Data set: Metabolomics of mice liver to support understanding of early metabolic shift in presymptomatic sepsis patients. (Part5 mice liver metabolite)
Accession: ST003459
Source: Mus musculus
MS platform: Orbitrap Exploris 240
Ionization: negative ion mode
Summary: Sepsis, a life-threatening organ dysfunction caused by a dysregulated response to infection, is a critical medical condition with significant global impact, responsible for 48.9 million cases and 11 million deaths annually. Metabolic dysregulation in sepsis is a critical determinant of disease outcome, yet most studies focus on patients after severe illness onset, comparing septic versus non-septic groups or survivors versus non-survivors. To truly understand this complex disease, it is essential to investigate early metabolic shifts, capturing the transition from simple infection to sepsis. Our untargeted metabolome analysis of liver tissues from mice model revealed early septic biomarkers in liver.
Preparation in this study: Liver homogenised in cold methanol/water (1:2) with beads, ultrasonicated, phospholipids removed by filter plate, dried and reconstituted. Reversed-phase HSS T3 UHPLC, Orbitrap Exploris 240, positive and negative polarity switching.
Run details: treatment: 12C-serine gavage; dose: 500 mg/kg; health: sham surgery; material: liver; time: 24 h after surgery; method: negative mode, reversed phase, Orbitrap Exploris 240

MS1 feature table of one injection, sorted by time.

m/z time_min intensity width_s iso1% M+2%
511.793 0.20 2.1e5 13 22 9
144.943 0.20 1.6e5 10 - -
494.790 0.20 1.5e5 11 24 45
257.914 0.20 1.0e5 31 - -
611.718 0.20 9.6e4 7 32 27
362.875 0.20 9.1e4 37 21 -
328.827 0.20 9.1e4 7 - -
188.933 0.20 8.9e4 16 - -
121.913 0.20 8.5e4 11 - -
145.941 0.20 8.1e4 21 - -
100.904 0.20 7.9e4 7 - -
100.953 0.20 6.9e4 6 - -
408.789 0.20 6.7e4 9 - -
321.872 0.20 5.7e4 6 - -
280.869 0.20 5.4e4 9 - -
161.885 0.20 5.4e4 18 - -
147.939 0.20 5.1e4 6 - -
209.927 0.20 4.8e4 20 - -
509.797 0.20 4.8e4 8 - -
465.787 0.21 1.9e5 45 37 -
349.868 0.21 9.7e4 6 13 -
274.859 0.21 9.6e4 53 - -
232.931 0.21 8.0e4 37 - -
498.785 0.21 7.1e4 52 - -
657.717 0.21 6.2e4 15 - -
148.919 0.21 5.8e4 60 - -
316.870 0.21 4.9e4 9 - -
326.830 0.24 2.5e5 9 10 -
344.866 0.24 2.0e5 28 20 30
170.871 0.24 1.8e5 24 - -
126.881 0.24 1.5e5 22 - -
100.905 0.24 1.3e5 10 - -
128.878 0.24 1.1e5 16 - -
482.790 0.24 9.1e4 9 31 -
138.907 0.24 8.8e4 16 - -
298.835 0.24 8.3e4 7 - -
453.786 0.24 8.1e4 52 - -
138.860 0.24 7.9e4 22 - -
335.862 0.24 7.6e4 7 - -
210.885 0.24 7.4e4 25 - -
262.858 0.24 6.4e4 12 - -
212.882 0.24 5.9e4 27 - -
203.906 0.24 5.6e4 9 - -
102.902 0.24 5.4e4 11 - -
193.877 0.24 5.4e4 3 - -
230.766 0.25 1.3e5 16 - -
159.869 0.25 1.2e5 31 - -
416.797 0.25 8.1e4 31 - -
159.887 0.25 7.9e4 13 - -
197.890 0.25 5.9e4 15 - -
270.866 0.25 5.4e4 22 - -
92.920 0.25 5.4e4 6 - -
263.866 0.25 5.2e4 22 - -
172.868 0.26 1.3e5 27 - -
236.759 0.26 6.2e4 17 - -
104.929 0.26 4.7e4 34 - -
178.880 0.27 7.9e4 23 - -
232.764 0.28 2.4e5 17 - -
234.761 0.28 1.5e5 18 - -
200.933 0.28 7.4e4 43 - -
142.947 0.28 5.2e4 43 - -
316.801 0.28 4.9e4 18 - -
172.938 0.31 4.6e4 32 - -
255.770 0.32 4.8e4 13 - -
197.940 0.34 1.2e5 42 - -
199.936 0.34 6.3e4 52 - -
170.941 0.39 2.9e5 53 - -
336.835 0.40 4.7e4 32 - -
154.947 0.41 1.5e5 47 - -
196.941 0.45 1.1e5 43 - -
334.838 0.49 1.2e5 31 - -
461.795 0.49 1.2e5 50 - -
463.794 0.52 1.1e5 50 - -
195.907 0.57 4.9e4 33 - -
123.902 0.61 1.5e5 29 - -
315.864 0.61 1.0e5 43 - -
125.899 0.61 5.2e4 40 - -
102.949 0.68 3.5e5 10 - -
199.899 0.69 2.5e5 46 - -
187.874 0.69 2.3e5 32 - -
100.934 0.69 2.0e5 9 - -
133.907 0.69 1.5e5 24 - -
352.853 0.69 9.6e4 32 - -
220.909 0.69 7.8e4 33 - -
165.844 0.69 7.6e4 28 - -
155.910 0.69 6.4e4 48 - -
85.947 0.69 5.9e4 14 - -
171.879 0.69 5.3e4 23 - -
122.894 0.69 5.0e4 37 - -
242.887 0.71 5.9e4 31 - -
103.920 0.72 5.6e4 56 - -
143.884 0.78 1.0e5 37 - -
226.901 0.78 8.2e4 40 - -
309.856 0.78 4.5e4 45 - -
148.879 0.79 8.8e4 31 - -
219.863 0.87 2.0e5 33 - -
153.913 0.87 2.0e5 43 - -
129.936 0.87 2.0e5 19 - -
163.847 0.87 2.0e5 28 - -
161.850 0.87 1.9e5 28 - -
129.867 0.87 1.7e5 31 - -
123.902 0.87 1.6e5 17 - -
238.875 0.87 1.2e5 28 - -
213.873 0.87 1.2e5 31 - -
293.885 0.87 7.9e4 22 - -
265.890 0.87 7.8e4 20 - -
228.846 0.87 7.5e4 22 - -
275.919 0.87 7.3e4 25 - -
173.926 0.87 7.1e4 19 - -
145.881 0.87 7.0e4 29 - -
210.879 0.87 5.6e4 25 - -
141.912 0.87 5.3e4 37 - -
157.863 0.87 5.1e4 15 - -
240.872 0.87 4.8e4 17 - -
283.856 0.87 4.5e4 20 - -
189.870 0.88 1.5e5 36 - -
223.902 0.88 1.4e5 39 - -
123.878 0.88 9.7e4 31 - -
195.811 0.89 5.7e4 27 - -
102.949 0.91 3.5e5 10 - -
229.874 0.91 2.5e5 60 - -
126.881 0.91 1.5e5 7 - -
128.878 0.91 1.0e5 6 - -
326.830 0.91 8.2e4 7 16 -
210.884 0.91 5.8e4 6 - -
197.890 0.91 5.6e4 6 - -
212.882 0.91 5.2e4 6 - -
232.764 0.91 4.9e4 6 - -
162.839 0.92 2.2e5 7 - -
172.868 0.92 9.9e4 6 - -
187.861 0.92 6.9e4 6 - -
153.900 0.92 5.1e4 6 - -
183.848 0.92 4.9e4 6 - -
189.858 0.92 4.9e4 6 - -
265.851 0.92 4.8e4 42 - -
221.842 0.94 1.2e5 45 - -
231.871 0.94 8.7e4 62 - -
219.845 0.95 1.7e5 43 - -
255.822 0.95 5.1e4 31 - -
160.842 0.96 2.1e5 7 - -
164.836 0.96 6.6e4 6 - -
257.819 0.96 4.8e4 36 - -
197.808 0.97 7.4e4 27 - -
125.899 0.98 5.9e4 21 - -
230.843 0.98 4.9e4 25 - -
100.934 1.00 1.1e5 6 - -
133.907 1.00 1.1e5 10 - -
248.904 1.00 9.3e4 43 - -
169.907 1.00 8.0e4 48 - -
163.941 1.01 2.8e5 55 - -
129.936 1.01 2.5e5 5 - -
143.935 1.01 1.5e5 62 - -
173.926 1.01 1.0e5 6 - -
303.913 1.01 8.1e4 23 - -
205.936 1.01 7.1e4 8 - -
85.947 1.01 6.8e4 5 - -
262.930 1.01 5.0e4 3 - -
117.936 1.01 5.0e4 26 - -
302.874 1.02 3.6e5 3 - -
312.903 1.02 2.7e5 2 - -
402.917 1.02 2.5e5 3 31 29
136.872 1.02 2.2e5 4 9 32
131.984 1.02 2.1e5 3 - -
179.936 1.02 2.0e5 56 - -
386.939 1.02 1.7e5 3 35 40
233.931 1.02 1.5e5 59 - -
418.892 1.02 1.3e5 3 25 35
294.880 1.02 1.3e5 4 27 44
144.904 1.02 1.2e5 4 - -
275.906 1.02 1.2e5 4 - -
276.876 1.02 1.2e5 3 24 54
289.949 1.02 1.1e5 3 22 -
154.933 1.02 1.1e5 3 - -
110.943 1.02 1.1e5 3 - -
320.886 1.02 1.0e5 4 - -
274.879 1.02 1.0e5 2 - -
188.894 1.02 8.6e4 4 - -
178.949 1.02 8.4e4 3 - -
434.867 1.02 8.1e4 4 - -
516.897 1.02 8.0e4 3 - -
340.946 1.02 7.1e4 3 - -
100.914 1.02 7.0e4 3 - -
102.911 1.02 6.8e4 3 - -
102.989 1.02 6.2e4 3 - -
307.907 1.02 6.0e4 3 - -
112.940 1.02 5.8e4 3 - -
284.908 1.02 5.7e4 3 - -
156.930 1.02 5.3e4 2 - -
548.848 1.02 5.1e4 3 - -
312.917 1.02 4.8e4 4 26 -
285.909 1.02 4.7e4 11 - -
134.875 1.03 1.9e5 4 - -
180.862 1.03 1.3e5 4 - -
178.865 1.03 1.2e5 4 - -
182.860 1.03 6.9e4 4 - -
168.836 1.04 2.7e5 3 - -
193.840 1.04 4.5e4 4 - -
102.949 1.05 3.2e5 5 - -
131.083 1.07 1.3e5 3 - -
291.029 1.07 1.1e5 2 - -
232.130 1.08 1.4e5 3 - -
258.916 1.08 8.6e4 3 - -
232.902 1.09 3.3e5 3 - -
342.984 1.09 2.3e5 3 - -
176.936 1.09 1.8e5 5 - -
327.010 1.09 1.2e5 3 - -
196.894 1.09 1.1e5 4 - -
194.946 1.09 9.5e4 4 - -
98.974 1.09 7.7e4 3 - -
394.955 1.09 4.8e4 3 - -
140.012 1.10 1.9e5 3 - -
202.120 1.10 7.5e4 3 - -
216.135 1.11 3.2e5 4 - -
275.017 1.11 7.7e4 3 - -
333.059 1.11 4.7e4 3 - -
125.873 1.12 3.1e5 2 - -
74.025 1.12 2.8e5 3 - -
197.940 1.12 1.8e5 3 - -
260.125 1.12 1.3e5 3 - -
138.860 1.12 1.1e5 3 - -
115.004 1.12 1.0e5 3 - -
88.040 1.13 1.9e5 4 - -
79.957 1.13 1.6e5 3 - -
113.036 1.13 1.2e5 2 - -
254.034 1.13 1.1e5 2 - -
215.869 1.13 9.0e4 3 - -
221.984 1.13 8.7e4 3 - -
178.815 1.15 2.9e5 2 - -
300.049 1.15 2.9e5 3 - -
209.030 1.15 2.5e5 4 - -
176.817 1.15 2.0e5 3 - -
269.938 1.15 1.7e5 3 - -
210.910 1.15 1.4e5 3 - -
273.157 1.15 1.1e5 3 - -
193.908 1.15 1.0e5 5 - -
112.990 1.15 5.4e4 3 - -
142.944 1.16 3.4e5 5 - -
103.004 1.16 2.8e5 4 - -
191.067 1.16 2.8e5 4 - -
224.978 1.16 1.7e5 3 - -
158.931 1.16 1.4e5 5 - -
310.941 1.16 1.1e5 3 - -
108.012 1.16 8.4e4 3 - -
155.937 1.16 7.4e4 3 - -
173.009 1.16 7.3e4 6 - -
159.947 1.16 5.8e4 4 - -
142.937 1.16 5.6e4 5 - -
179.910 1.16 5.0e4 4 - -
129.936 1.17 3.4e5 5 - -
274.974 1.17 2.4e5 3 - -
205.035 1.17 2.3e5 8 - -
221.903 1.17 1.9e5 3 - -
177.913 1.17 1.9e5 3 - -
133.014 1.17 1.7e5 5 - -
85.947 1.17 1.4e5 3 - -
362.875 1.17 1.0e5 8 - -
203.937 1.17 9.1e4 3 - -
100.934 1.17 8.4e4 5 - -
113.942 1.17 5.7e4 5 - -
558.065 1.18 3.6e5 5 16 -
201.052 1.18 1.9e5 3 - -
225.100 1.19 1.9e5 3 - -
285.990 1.19 1.3e5 3 - -
576.076 1.19 1.2e5 3 - -
299.919 1.19 9.4e4 3 - -
154.947 1.19 7.4e4 5 - -
74.025 1.20 2.9e5 3 - -
258.979 1.20 1.7e5 3 - -
163.025 1.20 1.6e5 5 - -
330.178 1.20 1.3e5 3 - -
143.935 1.20 4.7e4 7 - -
131.083 1.21 3.0e5 3 - -
184.073 1.21 1.9e5 3 - -
253.057 1.21 1.0e5 5 - -
323.979 1.22 3.6e5 4 15 -
85.030 1.22 3.6e5 4 - -
211.001 1.22 3.4e5 3 - -
277.033 1.22 3.3e5 3 - -
75.009 1.22 3.2e5 4 - -
152.996 1.22 3.0e5 3 - -
274.141 1.22 2.8e5 5 - -
326.109 1.22 2.1e5 3 - -
83.014 1.22 7.6e4 4 - -
278.981 1.22 7.1e4 4 - -
343.995 1.22 5.7e4 5 - -
352.094 1.23 3.6e5 3 - -
555.155 1.23 3.5e5 3 - -
135.030 1.23 3.4e5 4 - -
96.960 1.23 3.2e5 10 - -
379.021 1.23 3.2e5 3 - -
245.971 1.23 3.1e5 3 - -
347.019 1.23 2.5e5 3 - -
116.929 1.23 2.5e5 15 - -
370.026 1.23 2.3e5 3 - -
125.024 1.23 1.6e5 4 - -
201.071 1.23 1.6e5 3 - -
95.014 1.23 1.5e5 3 - -
275.045 1.23 1.5e5 2 - -
167.952 1.23 1.3e5 3 - -
171.947 1.23 1.2e5 3 - -
487.000 1.23 1.1e5 4 - -
158.939 1.23 1.1e5 3 - -
314.984 1.23 1.1e5 3 - -
333.059 1.23 1.1e5 5 - -
286.989 1.23 1.0e5 3 - -
203.074 1.23 1.0e5 3 - -
282.994 1.23 8.4e4 3 - -
401.041 1.23 5.8e4 3 - -
269.088 1.23 5.8e4 6 - -
224.804 1.24 3.8e5 3 - -
181.072 1.24 3.5e5 3 - -
424.032 1.24 2.7e5 3 - -
273.979 1.24 2.6e5 3 - -
226.801 1.24 2.4e5 2 - -
99.009 1.24 1.8e5 5 - -
295.025 1.24 1.6e5 7 - -
427.127 1.24 1.3e5 3 - -
217.048 1.24 1.3e5 3 - -
73.030 1.24 8.9e4 3 - -
304.071 1.24 7.5e4 4 - -
139.985 1.25 2.1e5 2 - -
275.054 1.25 1.7e5 3 - -
247.057 1.25 1.6e5 3 - -
249.020 1.25 1.5e5 6 - -
339.838 1.25 1.3e5 5 - -
229.047 1.25 1.3e5 3 - -
267.030 1.25 1.1e5 6 - -
383.078 1.25 9.7e4 3 - -
283.105 1.25 7.0e4 3 - -
339.110 1.27 3.1e5 3 - -
151.061 1.27 2.7e5 3 - -
120.012 1.27 2.1e5 3 - -
242.052 1.27 1.9e5 5 - -
396.120 1.27 1.4e5 2 - -
338.114 1.27 8.0e4 3 - -
239.077 1.27 7.5e4 3 - -
197.067 1.27 5.7e4 3 - -
187.072 1.27 4.6e4 4 - -
194.103 1.28 2.5e5 3 - -
230.126 1.28 1.1e5 3 - -
308.099 1.28 1.0e5 3 - -
162.077 1.28 7.0e4 3 - -
88.040 1.28 5.8e4 2 - -
162.982 1.29 1.7e5 11 - -
159.870 1.29 1.6e5 3 - -
178.880 1.29 1.3e5 3 - -
118.993 1.29 8.7e4 15 - -
145.941 1.29 5.2e4 57 - -
387.115 1.30 3.4e5 3 15 -
341.109 1.30 1.5e5 3 - -
263.077 1.30 1.2e5 3 - -
164.039 1.30 9.3e4 3 - -
272.055 1.30 5.0e4 2 - -
339.898 1.31 2.4e5 3 - -
333.932 1.31 2.4e5 3 - -
341.895 1.31 2.1e5 3 - -
242.079 1.31 1.9e5 3 - -
377.086 1.31 1.8e5 3 - -
313.950 1.31 1.5e5 4 - -
307.915 1.31 1.0e5 3 - -
343.892 1.31 7.8e4 3 - -
297.955 1.31 7.5e4 3 - -
357.104 1.31 6.7e4 3 - -
379.082 1.31 6.0e4 3 - -
315.947 1.31 5.5e4 5 - -
455.102 1.31 5.4e4 3 - -
301.926 1.31 5.1e4 3 - -
82.954 1.31 5.0e4 3 - -
237.934 1.32 2.1e5 3 - -
247.963 1.32 1.7e5 4 - -
164.836 1.32 1.6e5 10 - -
170.833 1.32 1.0e5 10 - -
177.041 1.32 1.0e5 3 - -
239.931 1.32 8.6e4 3 - -
293.968 1.32 5.1e4 3 - -
277.904 1.32 5.1e4 3 - -
265.015 1.32 4.9e4 4 - -
119.035 1.33 2.7e5 3 - -
308.971 1.33 1.7e5 4 - -
527.139 1.33 1.3e5 2 - -
453.974 1.33 9.6e4 3 - -
319.000 1.33 9.2e4 5 - -
344.948 1.33 8.7e4 4 - -
266.088 1.33 7.5e4 3 - -
310.968 1.33 4.9e4 4 - -
220.083 1.34 2.6e5 4 8 -
365.086 1.34 2.5e5 3 - -
145.062 1.34 2.4e5 7 - -
345.864 1.34 2.4e5 3 15 92
274.919 1.34 2.1e5 3 - -
284.947 1.34 1.7e5 3 - -
423.963 1.34 1.6e5 3 - -
283.939 1.34 1.5e5 4 - -
152.996 1.34 1.1e5 3 - -
313.881 1.34 1.1e5 4 - -
254.986 1.34 1.1e5 3 - -
279.945 1.34 1.0e5 3 - -
310.895 1.34 9.6e4 3 - -
282.921 1.34 9.5e4 3 - -
369.898 1.34 7.7e4 3 - -
